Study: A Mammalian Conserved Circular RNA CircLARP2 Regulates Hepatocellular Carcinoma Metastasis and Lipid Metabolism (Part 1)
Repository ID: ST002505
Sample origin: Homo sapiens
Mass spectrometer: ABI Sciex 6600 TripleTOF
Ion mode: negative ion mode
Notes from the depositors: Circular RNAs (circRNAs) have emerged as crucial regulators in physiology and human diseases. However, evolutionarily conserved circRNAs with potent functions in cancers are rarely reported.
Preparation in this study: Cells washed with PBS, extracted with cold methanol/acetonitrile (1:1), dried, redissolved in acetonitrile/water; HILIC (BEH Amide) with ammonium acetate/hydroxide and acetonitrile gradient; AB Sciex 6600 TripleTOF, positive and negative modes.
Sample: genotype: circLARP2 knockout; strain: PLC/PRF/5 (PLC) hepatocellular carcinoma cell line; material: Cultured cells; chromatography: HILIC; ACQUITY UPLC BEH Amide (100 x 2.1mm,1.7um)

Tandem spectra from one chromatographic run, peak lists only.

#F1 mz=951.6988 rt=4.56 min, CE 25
moderate: 78.9745	80.0640	108.8557	112.9841	145.1771	215.8319	335.3282	544.5441	749.4100	757.0767
intense: 647.4547	883.7109

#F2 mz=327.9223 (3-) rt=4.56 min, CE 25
faint: 122.6341
moderate: 77.0572	83.9115	284.0598	316.4456	758.9616	820.4333
intense: 191.9461	282.2535

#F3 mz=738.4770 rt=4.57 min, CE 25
intense: 174.9555	213.2405	226.1006	366.2263	427.2176	466.8575	542.5438	571.7208	599.1231	621.4586	665.4465	738.4803

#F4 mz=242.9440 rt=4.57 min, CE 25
moderate: 146.9607
intense: 174.9558

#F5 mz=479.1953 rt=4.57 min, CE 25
faint: 146.9609	213.9921
intense: 174.9559	411.2080

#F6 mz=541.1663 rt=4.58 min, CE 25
faint: 146.9608	217.9780
moderate: 473.2734
intense: 174.9558	411.2084	541.1662

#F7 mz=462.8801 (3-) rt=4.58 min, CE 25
moderate: 87.7508	102.9297	136.9429	146.9385	158.9775	175.9964	351.3369	395.2822	446.6069	968.3754
intense: 174.9557	190.9285	242.9440	395.2317

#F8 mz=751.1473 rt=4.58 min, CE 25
moderate: 83.0048	95.9666	259.8443
intense: 174.9562	242.9450	411.2061	479.1970

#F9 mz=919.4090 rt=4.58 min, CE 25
moderate: 295.0515
intense: 174.9558	411.2077	647.4581

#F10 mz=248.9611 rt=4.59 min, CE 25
faint: 180.9225
moderate: 180.9116
intense: 112.9848

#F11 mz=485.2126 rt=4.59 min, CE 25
faint: 148.8080	189.9001
moderate: 212.9352	214.1697	280.9205	417.1722
intense: 112.9849	281.2490	349.2372

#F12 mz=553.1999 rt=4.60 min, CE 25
faint: 190.8281	416.8986	417.1598
moderate: 180.9724	214.1961	280.9215	281.2507	348.9082	485.1574
intense: 112.9850	349.2361
